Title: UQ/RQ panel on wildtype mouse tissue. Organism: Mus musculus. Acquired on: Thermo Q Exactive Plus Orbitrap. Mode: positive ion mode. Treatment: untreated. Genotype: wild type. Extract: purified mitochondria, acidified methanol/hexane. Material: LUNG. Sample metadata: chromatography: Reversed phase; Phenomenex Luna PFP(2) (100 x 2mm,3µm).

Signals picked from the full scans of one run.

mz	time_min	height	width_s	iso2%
813.547	0.02	1.7e4	2	-
835.605	0.02	1.7e4	2	-
813.676	0.02	1.7e4	2	-
804.581	0.05	1.5e4	7	-
793.565	0.07	1.7e4	3	-
813.545	0.07	1.6e4	1	-
796.582	0.07	2.0e4	17	-
748.565	0.08	1.5e4	6	-
813.685	0.08	1.6e4	3	-
813.536	0.09	1.8e4	3	-
813.548	0.12	1.6e4	1	-
845.694	0.12	1.7e4	8	-
754.553	0.13	1.9e4	3	-
726.541	0.16	1.5e4	21	-
929.774	0.16	1.5e4	5	-
754.550	0.18	1.8e4	14	-
813.537	0.18	1.7e4	4	-
813.686	0.19	1.7e4	3	-
705.589	0.19	1.4e4	13	-
764.523	0.21	1.4e4	2	-
728.553	0.23	1.4e4	15	-
813.678	0.24	1.6e4	4	-
813.536	0.26	1.9e4	4	-
813.689	0.27	1.5e4	2	-
926.759	0.28	1.6e4	16	-
813.548	0.28	1.6e4	1	-
752.549	0.30	1.9e4	2	-
909.536	0.30	1.4e4	9	-
813.537	0.31	1.8e4	5	-
870.703	0.31	2.1e4	11	-
813.684	0.33	1.5e4	2	-
906.598	0.33	1.5e4	5	-
813.679	0.35	1.7e4	1	-
845.698	0.36	1.5e4	1	-
926.751	0.36	1.4e4	1	-
645.076	0.37	1.4e4	1	-
813.553	0.38	1.4e4	1	-
673.426	0.38	1.7e4	1	-
700.041	0.38	1.6e4	2	-
645.242	0.38	1.5e4	2	-
615.726	0.39	1.7e4	1	-
704.578	0.39	1.4e4	1	-
682.429	0.39	1.4e4	2	-
655.816	0.39	1.4e4	2	-
637.571	0.39	2.0e4	2	-
682.233	0.39	1.6e4	2	-
681.481	0.43	1.4e4	3	-
740.538	0.43	1.4e4	1	-
672.411	0.44	1.9e4	4	-
606.369	0.44	2.5e4	4	-
628.885	0.44	1.4e4	4	-
650.394	0.44	2.1e4	4	-
628.391	0.44	2.0e4	4	-
694.422	0.45	1.8e4	4	-
909.541	0.45	1.4e4	5	-
705.588	0.45	1.6e4	10	-
629.549	0.46	2.4e4	9	-
765.180	0.46	3.4e4	3	-
838.544	0.46	2.2e4	9	-
717.541	0.47	1.9e4	2	-
681.490	0.47	1.9e4	2	-
906.603	0.47	1.8e4	9	-
628.532	0.47	5.1e4	2	-
740.536	0.47	2.2e4	3	-
704.569	0.47	1.8e4	2	-
723.508	0.47	1.7e4	2	-
614.487	0.47	1.6e4	3	-
750.543	0.47	5.1e4	3	-
887.564	0.47	4.4e4	6	-
926.759	0.47	3.8e4	3	-
702.543	0.47	2.9e4	4	-
813.681	0.47	2.6e4	7	-
644.498	0.47	2.4e4	4	-
709.517	0.47	2.2e4	7	-
785.589	0.47	2.1e4	4	-
817.457	0.47	2.1e4	3	-
642.515	0.47	2.0e4	3	-
604.538	0.47	1.9e4	7	-
610.626	0.47	1.8e4	2	-
616.465	0.47	1.7e4	4	-
715.209	0.47	5.8e4	1	-
780.588	0.47	5.7e4	5	-
810.595	0.47	5.4e4	4	-
808.587	0.47	4.6e4	4	-
870.703	0.47	3.7e4	4	-
840.566	0.47	3.4e4	5	-
707.222	0.47	3.3e4	3	25
702.270	0.47	3.3e4	3	-
776.562	0.47	3.3e4	4	-
678.481	0.47	3.1e4	4	-
778.573	0.47	3.0e4	3	-
748.565	0.47	2.7e4	4	-
813.688	0.47	2.6e4	2	-
692.524	0.47	2.6e4	5	23
718.541	0.47	2.5e4	5	-
704.587	0.47	2.3e4	3	-
764.511	0.47	2.2e4	5	-
756.564	0.47	2.2e4	4	-
728.558	0.47	2.1e4	4	-
600.471	0.47	2.0e4	4	-
658.508	0.47	1.7e4	3	-
814.674	0.47	1.6e4	3	-
832.603	0.47	1.5e4	3	-
952.762	0.47	1.5e4	3	-
616.471	0.47	1.5e4	2	-
714.212	0.47	1.4e4	1	-
914.761	0.47	1.4e4	3	-
847.626	0.47	1.4e4	7	-
872.643	0.47	1.4e4	5	-
812.516	0.48	5.8e4	5	35
752.559	0.48	5.0e4	4	86
724.531	0.48	4.5e4	3	-
634.455	0.48	3.8e4	3	-
796.583	0.48	3.7e4	4	13
722.501	0.48	3.1e4	3	-
744.560	0.48	2.9e4	4	-
954.790	0.48	2.7e4	3	-
804.593	0.48	2.7e4	4	-
811.586	0.48	2.3e4	2	-
688.526	0.48	2.0e4	3	40
886.761	0.48	2.0e4	3	-
672.525	0.48	1.9e4	3	-
874.713	0.48	1.7e4	2	-
772.599	0.48	1.7e4	2	-
774.601	0.48	1.6e4	2	-
651.535	0.48	1.6e4	5	-
749.534	0.48	1.6e4	4	-
721.470	0.48	1.6e4	2	-
621.439	0.48	1.6e4	5	-
679.500	0.48	1.4e4	1	-
686.539	0.48	1.4e4	3	-
652.413	0.48	3.0e4	2	-
770.576	0.48	1.7e4	3	-
692.407	0.48	1.6e4	1	-
608.386	0.48	3.7e4	2	-
726.547	0.48	2.7e4	4	-
696.434	0.48	2.6e4	2	-
604.355	0.48	1.7e4	2	-
819.596	0.48	2.0e4	7	-
909.534	0.49	1.4e4	4	-
813.541	0.49	2.3e4	3	-
814.531	0.51	1.4e4	2	-
704.590	0.51	1.5e4	2	-
681.485	0.59	1.6e4	12	-
763.607	0.61	1.5e4	2	-
763.617	0.62	1.7e4	1	-
814.539	0.62	1.5e4	3	-
722.501	0.63	1.5e4	3	-
778.567	0.63	1.4e4	12	-
836.538	0.64	5.4e4	7	-
636.358	0.64	2.5e4	2	-
763.611	0.64	1.9e4	3	-
742.540	0.64	2.9e4	32	-
703.575	0.65	3.3e4	45	-
747.576	0.65	2.9e4	72	-
766.542	0.65	4.0e4	19	-
813.541	0.65	1.8e4	5	-
634.448	0.66	1.6e4	1	-
796.581	0.66	1.6e4	4	-
750.542	0.66	1.8e4	21	-
837.545	0.66	2.8e4	8	-
616.465	0.66	2.5e4	3	-
724.528	0.67	1.5e4	4	-
716.526	0.67	1.9e4	2	-
813.685	0.67	1.6e4	4	-
716.535	0.68	1.9e4	29	-
674.507	0.68	1.5e4	2	-
926.758	0.69	1.5e4	25	-
754.551	0.69	1.8e4	7	-
616.186	0.69	1.4e4	2	-
796.571	0.71	1.4e4	2	-
628.542	0.73	4.6e4	46	-
905.595	0.73	4.4e4	129	-
681.487	0.73	1.8e4	13	-
906.601	0.74	1.9e4	18	-
810.596	0.74	2.7e4	16	-
845.694	0.74	1.6e4	6	-
813.693	0.75	1.4e4	2	-
789.632	0.75	3.4e4	17	-
796.579	0.76	1.4e4	2	-
909.538	0.76	2.1e4	36	-
722.502	0.77	1.6e4	9	-
724.533	0.77	1.4e4	1	-
709.516	0.78	1.6e4	1	-
748.556	0.79	1.4e4	6	-
819.596	0.79	1.6e4	30	-
813.537	0.82	1.8e4	10	-
781.597	0.82	1.4e4	1	-
796.584	0.82	1.5e4	2	-
678.480	0.82	1.8e4	20	-
813.545	0.82	1.7e4	2	-
722.504	0.83	1.7e4	5	-
884.597	0.83	3.6e4	2	-
885.598	0.84	1.9e4	2	-
616.465	0.84	1.9e4	3	-
846.615	0.86	2.0e4	42	-
814.532	0.86	1.7e4	9	-
834.243	0.87	2.0e4	130	-
813.535	0.87	1.6e4	2	-
798.550	0.87	1.9e4	1	-
